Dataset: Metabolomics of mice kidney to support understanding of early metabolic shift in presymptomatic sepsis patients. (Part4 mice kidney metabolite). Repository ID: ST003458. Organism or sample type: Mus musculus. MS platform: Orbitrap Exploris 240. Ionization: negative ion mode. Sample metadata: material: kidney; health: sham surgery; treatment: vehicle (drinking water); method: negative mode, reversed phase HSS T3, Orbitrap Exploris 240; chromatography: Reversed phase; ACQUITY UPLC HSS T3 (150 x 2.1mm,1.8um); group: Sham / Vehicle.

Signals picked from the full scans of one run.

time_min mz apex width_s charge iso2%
1.84 260.994 9.6e5 4 - -
1.84 217.004 6.1e5 3 - -
1.84 288.078 6.0e5 3 1 -
1.84 378.073 5.9e5 3 1 -
1.86 145.931 1.4e6 23 1 1
1.88 356.099 8.8e5 3 1 -
1.91 203.104 2.0e6 3 1 -
1.93 206.973 6.5e5 14 - -
1.99 317.937 6.3e5 4 1 64
2.02 178.978 7.1e5 14 1 -
2.04 215.868 1.3e6 8 - -
2.04 225.897 1.3e6 13 - -
2.04 125.873 1.3e6 9 1 63
2.04 135.902 1.0e6 14 - -
2.04 217.866 8.4e5 9 - -
2.04 205.840 5.7e5 7 - -
2.07 171.947 1.0e6 2 - -
2.10 89.024 5.7e7 3 1 1
2.10 243.968 5.3e6 4 - -
2.10 187.042 4.2e6 4 1 1
2.10 231.967 3.2e6 6 1 1
2.10 186.046 1.0e6 4 1 28
2.10 227.937 7.9e5 4 - -
2.10 202.079 6.7e5 4 1 -
2.30 215.869 1.3e6 7 - -
2.30 217.866 8.2e5 7 1 -
2.30 100.934 5.8e5 3 - -
2.33 145.931 1.8e6 11 - -
2.33 187.942 9.3e5 6 - -
2.34 231.932 1.1e6 6 - -
2.34 292.966 1.0e6 4 - -
2.34 396.012 8.6e5 3 1 7
2.39 100.934 1.0e6 3 - -
2.50 111.020 2.5e6 5 1 1
2.50 178.978 8.1e5 119 1 8
2.54 125.873 1.7e6 11 1 64
2.54 205.840 7.4e5 10 1 104
2.55 215.868 1.9e6 10 1 65
2.55 100.934 9.4e5 5 - -
2.62 262.929 1.3e6 6 1 27
2.62 272.958 6.2e5 6 1 -
2.63 128.035 2.4e6 5 1 -
2.63 252.900 1.6e6 5 1 63
2.63 288.877 8.7e5 5 1 87
2.71 100.934 1.1e6 3 - -
2.86 297.955 1.5e6 6 1 31
2.86 307.984 1.0e6 6 1 2
2.86 68.996 8.1e5 20 - -
2.88 287.926 3.2e6 6 1 62
3.03 100.934 7.2e5 4 - -
3.35 217.866 1.2e6 56 1 -
3.35 127.870 1.0e6 56 - -
3.35 100.934 8.2e5 3 - -
3.48 225.897 2.1e6 69 1 33
3.48 207.931 8.1e5 78 1 -
3.53 215.868 1.8e6 56 1 -
3.58 100.934 6.0e5 3 - -
3.79 167.021 5.9e5 5 1 -
3.80 146.939 9.4e5 219 - -
3.83 145.931 2.4e6 67 - -
3.84 275.010 1.1e6 4 - -
3.84 360.099 8.1e5 3 1 -
3.95 125.873 1.5e6 10 - -
3.95 217.866 1.1e6 8 1 17
3.97 100.934 8.2e5 3 - -
4.03 285.073 1.5e6 5 - -
4.04 145.931 1.9e6 6 - -
4.04 380.224 1.2e6 4 1 3
4.04 68.996 7.6e5 27 - -
4.04 426.230 7.4e5 4 1 -
4.13 215.868 1.5e6 6 - -
4.13 125.873 1.3e6 6 1 67
4.13 217.866 1.0e6 5 1 15
4.13 227.894 7.0e5 6 - -
4.13 137.899 6.0e5 76 - -
4.14 135.902 1.9e6 76 - -
4.16 145.931 2.4e6 6 1 -
4.17 275.010 1.9e6 7 - -
4.20 360.099 5.6e6 5 1 2
4.20 406.104 2.4e6 5 1 3
4.20 491.194 1.4e6 4 1 4
4.20 316.109 1.1e6 5 1 -
4.20 231.020 1.1e6 5 1 -
4.20 445.188 7.3e5 4 1 4
4.21 276.018 1.1e6 5 1 4
4.24 89.024 6.9e5 46 - -
4.27 235.926 2.5e6 10 - -
4.27 145.931 2.2e6 5 - -
4.27 217.119 5.9e5 4 1 -
4.29 135.031 1.5e7 3 1 -
4.31 117.019 1.1e6 3 1 -
4.37 225.897 1.2e6 10 1 34
4.37 215.869 9.7e5 5 1 62
4.37 125.873 8.9e5 5 1 63
4.40 262.087 1.6e6 3 1 5
4.41 217.119 3.5e6 3 1 -
4.41 231.932 1.6e6 4 - -
4.41 187.942 1.3e6 4 - -
4.41 180.067 1.3e6 3 1 -
4.48 225.897 9.9e5 4 - -
4.48 135.902 8.2e5 4 1 30
4.48 215.869 7.1e5 4 - -
4.48 125.873 6.8e5 4 - -
4.51 227.905 1.3e6 4 1 64
4.52 103.040 2.2e6 3 1 -
4.52 237.934 1.5e6 4 1 31
4.52 247.962 1.2e6 4 1 1
4.52 215.073 6.6e5 3 - -
4.53 369.099 1.1e6 3 1 -
4.55 245.114 8.0e5 3 1 -
4.57 151.026 1.1e7 3 1 -
4.61 357.055 3.9e6 3 1 2
4.61 243.062 2.6e6 3 1 -
4.61 279.039 1.3e6 3 1 29
4.61 367.927 7.8e5 3 1 59
4.61 387.985 6.9e5 3 1 -
4.61 377.956 6.8e5 3 1 28
4.67 245.114 1.6e6 3 1 -
4.67 336.168 6.3e5 3 1 -
4.68 336.060 1.1e6 3 1 -
4.68 258.146 1.0e6 3 - -
4.69 652.343 1.1e6 3 1 6
4.73 68.996 1.5e6 19 - -
4.73 178.978 8.9e5 31 - -
4.73 206.973 8.7e5 32 1 -
4.76 231.135 1.6e6 3 1 -
4.91 433.188 1.1e6 4 1 -
4.93 259.130 6.7e5 3 1 -
4.98 225.897 1.3e6 24 - -
4.98 135.902 1.1e6 24 - -
4.98 215.868 1.0e6 18 - -
4.98 125.873 9.7e5 18 - -
4.98 217.866 6.7e5 18 1 -
4.98 127.870 6.0e5 18 - -
5.02 201.124 3.4e6 3 1 -
5.02 346.047 9.3e5 3 1 -
5.02 496.241 8.4e5 3 1 -
5.02 336.018 7.9e5 3 1 30
5.03 286.188 4.2e6 3 1 1
5.05 259.130 3.8e6 3 1 -
5.06 267.073 1.8e7 3 1 1
5.06 325.108 5.0e6 3 1 4
5.06 112.986 4.6e6 5 1 1
5.06 381.066 4.1e6 3 1 2
5.06 330.069 1.1e6 3 1 2
5.06 68.996 1.1e6 43 1 -
5.06 535.154 1.1e6 3 1 -
5.06 303.050 9.6e5 3 1 33
5.07 360.071 1.5e7 3 1 2
5.07 628.152 2.3e6 2 1 -
5.07 721.150 9.5e5 3 - -
5.13 145.931 1.2e6 27 - -
5.13 225.897 1.1e6 25 - -
5.14 201.125 2.9e6 3 1 -
5.14 346.047 6.8e5 3 1 -
5.14 336.018 6.4e5 3 1 31
5.23 125.873 6.1e5 15 - -
5.24 187.109 1.7e6 3 1 -
5.32 215.140 2.8e6 3 1 -
5.34 283.068 2.6e6 3 1 -
5.39 312.095 7.3e5 3 1 -
5.39 380.082 5.7e5 3 1 -
5.41 283.068 1.8e6 3 1 -
5.42 160.842 5.9e5 27 1 95
5.43 144.067 8.6e5 3 1 -
5.45 215.868 8.3e5 7 1 60
5.45 125.873 8.0e5 9 - -
5.46 135.902 9.5e5 25 - -
5.50 265.083 6.7e5 3 - -
5.51 352.100 1.4e6 3 1 8
5.51 272.125 9.2e5 3 1 -
5.52 444.168 4.5e6 3 1 6
5.52 172.122 3.3e6 3 1 -
5.52 490.174 2.7e6 3 1 4
5.52 617.297 2.1e6 3 1 -
5.52 318.052 1.2e6 4 1 6
5.52 744.421 9.3e5 3 - -
5.52 241.083 9.2e5 3 - -
5.52 277.060 8.3e5 3 1 32
5.52 355.076 8.1e5 3 1 -
5.52 571.292 6.6e5 3 1 -
5.52 297.995 6.3e5 4 1 62
5.52 461.220 5.9e5 3 1 -
5.52 287.088 5.7e5 3 1 -
5.52 434.139 5.7e5 3 - -
5.54 317.044 1.4e6 4 - -
5.54 308.023 1.0e6 4 1 31
5.54 443.161 7.0e5 3 - -
5.56 436.118 1.6e6 3 1 -
5.56 482.123 7.9e5 3 - -
5.56 601.197 6.4e5 3 1 -
5.57 164.072 3.2e6 3 1 -
5.57 231.932 2.4e6 7 - -
5.57 187.942 2.1e6 7 - -
5.57 68.996 1.8e6 43 - -
5.57 429.073 1.7e6 3 1 10
5.57 712.220 1.2e6 2 1 -
5.57 547.141 9.4e5 3 1 -
5.57 419.047 7.7e5 3 1 31
5.57 289.944 7.4e5 4 1 64
5.57 373.209 7.3e5 3 1 -
5.57 445.120 7.2e5 3 1 -
5.57 89.024 6.0e5 99 - -
5.58 428.068 3.6e6 3 - -
5.58 593.147 1.8e6 3 1 7
5.58 474.073 1.6e6 4 1 -
5.58 310.002 1.0e6 4 1 4
5.58 299.973 9.2e5 4 1 30
5.59 247.112 1.8e6 3 1 4
5.60 308.994 1.1e6 5 - -
5.61 145.931 1.2e6 11 - -
5.62 135.902 8.4e5 11 - -
5.62 225.897 7.6e5 11 - -
5.62 206.973 7.4e5 12 - -
5.64 201.124 6.4e5 3 - -
5.68 279.135 1.4e6 3 1 -
5.69 217.119 2.7e6 3 1 -
5.69 411.165 1.2e6 3 1 31
5.69 489.182 1.0e6 3 1 -
5.69 375.189 6.2e5 3 1 -
5.74 244.130 8.8e5 3 1 -
5.78 593.311 6.0e5 3 2 -
5.79 218.103 3.1e7 3 1 1
5.79 437.214 1.2e7 3 1 3
5.79 112.986 7.4e6 4 1 -
5.79 332.096 6.0e6 3 1 2
5.79 258.146 2.5e6 3 1 -
5.79 490.126 1.7e6 3 1 8
5.79 88.040 1.6e6 2 1 -
5.79 306.992 1.5e6 4 - -
5.79 308.000 8.9e5 3 1 30
5.79 343.976 8.5e5 3 1 63
5.79 527.110 8.3e5 3 - -
5.79 526.102 7.8e5 3 - -
5.79 271.015 7.8e5 5 - -
5.79 342.968 7.3e5 3 - -
5.79 202.079 6.6e5 3 1 -
5.79 709.236 6.4e5 2 - -
5.80 88.040 1.3e6 2 1 -
5.80 235.109 7.2e5 3 1 -
5.81 382.101 1.8e6 3 1 -
5.85 187.109 1.4e6 3 1 -
5.86 595.358 2.9e6 3 1 7
5.86 325.989 7.3e5 3 - -
5.86 512.213 6.1e5 3 - -
5.87 201.124 8.4e6 3 1 -
5.87 346.047 1.6e6 3 1 -
5.87 336.018 1.0e6 3 1 32
5.88 146.939 9.3e5 41 1 -
5.89 231.135 3.1e6 3 1 -
5.89 338.149 8.1e5 3 1 34
5.89 416.165 7.5e5 3 1 -
5.93 225.897 6.9e5 15 1 37
5.93 135.902 6.1e5 15 - -
5.94 172.991 5.6e6 3 1 4
5.96 229.156 3.3e6 3 1 -
5.98 259.130 3.4e6 3 1 -
5.98 332.146 5.7e5 3 1 -
6.03 245.114 1.2e6 3 1 -
6.03 227.104 1.1e6 3 1 -
6.06 129.056 1.7e6 4 1 -
6.06 233.096 1.1e6 3 1 -
6.07 251.104 3.1e6 3 1 -
6.07 293.151 1.5e6 3 1 -
6.08 467.262 9.1e5 3 1 -
6.09 278.115 1.3e6 3 1 -
6.12 229.156 8.0e6 6 1 1
6.12 330.204 5.7e6 3 1 2
6.12 444.196 9.3e5 3 1 -
6.12 374.078 8.4e5 3 1 4
6.12 364.049 5.9e5 3 1 30
6.14 288.157 3.1e6 3 1 -
6.14 261.128 1.9e6 3 1 -
6.14 346.162 1.7e6 3 1 -
6.14 402.149 6.2e5 3 1 -
6.15 188.093 7.4e5 3 - -
6.16 293.151 9.2e5 3 1 -
6.16 203.083 9.0e5 3 1 -
6.16 875.863 7.8e5 3 2 -
6.16 459.319 6.7e5 3 1 -
6.17 575.305 5.8e5 3 1 -
6.18 129.056 7.8e5 2 - -
6.19 190.054 1.1e6 3 - -
6.20 265.119 1.2e7 3 1 1
6.20 129.056 4.2e6 3 1 -
6.20 235.109 3.5e6 3 1 -
6.20 379.112 9.1e5 3 1 -
6.20 531.246 8.5e5 3 1 -
6.26 293.114 2.6e6 3 1 -
6.26 261.128 1.0e6 3 1 3
6.28 145.931 7.8e5 26 - -
6.31 778.927 8.0e5 3 2 -
6.31 158.082 5.8e5 3 1 -
6.32 229.156 2.8e7 3 1 1
6.32 459.319 5.3e6 3 1 -
6.32 366.215 2.5e6 3 1 -
6.32 374.078 2.3e6 3 1 3
6.32 558.236 1.3e6 3 1 -
6.32 364.049 1.2e6 3 1 28
6.32 548.207 9.5e5 3 1 37
6.32 742.394 6.2e5 3 1 -
6.34 68.996 1.7e6 14 - -
6.34 378.203 8.0e5 3 1 -
6.38 263.140 1.4e6 3 1 -
6.39 364.188 9.7e5 3 1 20
6.40 948.954 1.7e6 3 2 -
6.41 619.274 1.1e6 3 1 -
6.42 524.249 1.9e6 3 1 35
6.42 602.266 1.8e6 3 1 6
6.42 647.327 1.6e6 3 2 -
6.42 261.128 1.5e6 3 1 -
6.42 488.273 9.5e5 3 1 -
6.42 551.269 7.8e5 3 1 -
6.42 534.278 7.1e5 3 1 -
6.45 178.051 1.9e6 3 - -
6.46 232.119 6.7e6 3 1 -
6.46 146.082 3.4e6 3 1 -
6.46 68.996 1.8e6 18 - -
6.46 293.151 1.7e6 3 1 -
6.46 268.096 7.7e5 3 - -
6.47 246.992 2.5e6 3 1 5
6.47 377.041 6.3e5 3 1 -
6.49 243.171 4.3e6 3 1 -
6.50 456.294 2.6e6 3 1 3
6.51 261.128 3.0e6 3 1 4
6.51 516.316 1.9e6 3 1 -
6.51 470.310 6.9e5 3 1 -
6.51 506.287 6.9e5 3 1 36
6.52 230.997 9.9e6 3 1 5
6.52 614.316 3.5e6 3 1 -
6.53 263.140 9.7e6 3 1 1
6.53 527.288 1.3e6 3 1 9
6.53 408.063 8.5e5 3 1 -
6.54 785.898 1.1e6 3 2 -
6.54 655.415 7.5e5 3 1 -
6.54 599.273 7.2e5 3 2 -
6.54 358.198 6.0e5 3 1 -
6.55 146.939 8.3e5 11 - -
6.57 343.198 6.5e5 3 1 -
6.58 330.204 2.3e6 3 1 -
6.58 784.818 1.0e6 3 2 -
6.58 444.196 9.0e5 3 1 5
6.58 302.151 8.1e5 3 1 -
6.59 187.007 2.8e6 3 1 4
6.59 654.335 9.1e5 3 2 -
6.59 327.135 8.7e5 3 1 -
6.59 316.188 7.6e5 3 - -
6.60 243.171 1.6e7 3 1 1
6.60 487.350 4.1e6 3 1 4
6.60 388.094 1.0e6 3 1 -
6.61 588.398 1.8e6 3 1 -
6.61 300.193 1.5e6 3 1 -
6.61 458.212 8.2e5 3 1 -
6.61 380.196 7.3e5 3 - -
6.61 390.225 7.1e5 3 1 19
6.61 286.177 6.7e5 3 - -
6.61 544.372 5.8e5 3 - -
6.62 399.273 2.0e6 3 1 -
6.62 371.266 1.8e6 3 1 -
6.62 714.880 1.8e6 3 2 -
6.62 616.313 6.9e5 3 1 -
6.64 192.067 3.7e6 3 1 -
6.64 949.397 1.1e6 3 2 -
6.64 858.384 9.7e5 3 1 -
6.64 259.130 9.0e5 3 1 -
6.64 705.408 5.9e5 3 1 38
6.66 514.325 1.5e6 3 1 -
6.66 316.188 1.2e6 3 1 -
6.66 279.084 5.7e5 3 - -
6.69 243.171 2.5e7 3 1 1
6.69 487.350 7.8e6 2 1 -
6.69 388.094 1.3e6 3 1 -
6.70 574.382 1.5e6 2 1 -
6.70 539.291 8.0e5 2 - -
6.70 202.079 5.9e5 9 1 -
6.71 330.204 4.7e6 3 1 -
6.71 295.112 3.2e6 3 1 5
6.71 444.196 9.6e5 3 1 -
6.72 273.146 7.0e5 3 1 -
6.74 121.030 1.4e6 3 1 -
6.74 316.167 7.4e5 3 - -
6.76 68.996 1.7e6 13 - -
6.77 277.156 8.3e6 3 1 -
6.77 555.319 1.0e6 3 1 -
6.77 360.193 9.0e5 3 1 -
6.78 675.364 5.9e5 3 2 -
6.80 762.396 9.6e5 3 2 -
6.81 513.254 8.2e5 3 1 -
6.82 328.224 7.2e6 3 1 2
6.82 316.167 2.1e6 3 1 -
6.82 442.217 1.9e6 3 1 -
6.82 657.456 1.6e6 3 1 -
6.82 645.398 7.5e5 3 - -
6.82 465.185 7.4e5 3 1 -
6.82 364.201 7.2e5 3 1 33
6.84 186.114 1.0e6 3 1 -
6.84 606.388 9.7e5 3 1 -
6.84 314.209 9.0e5 3 1 -
6.84 100.934 6.7e5 20 - -
6.85 277.156 1.5e7 4 1 1
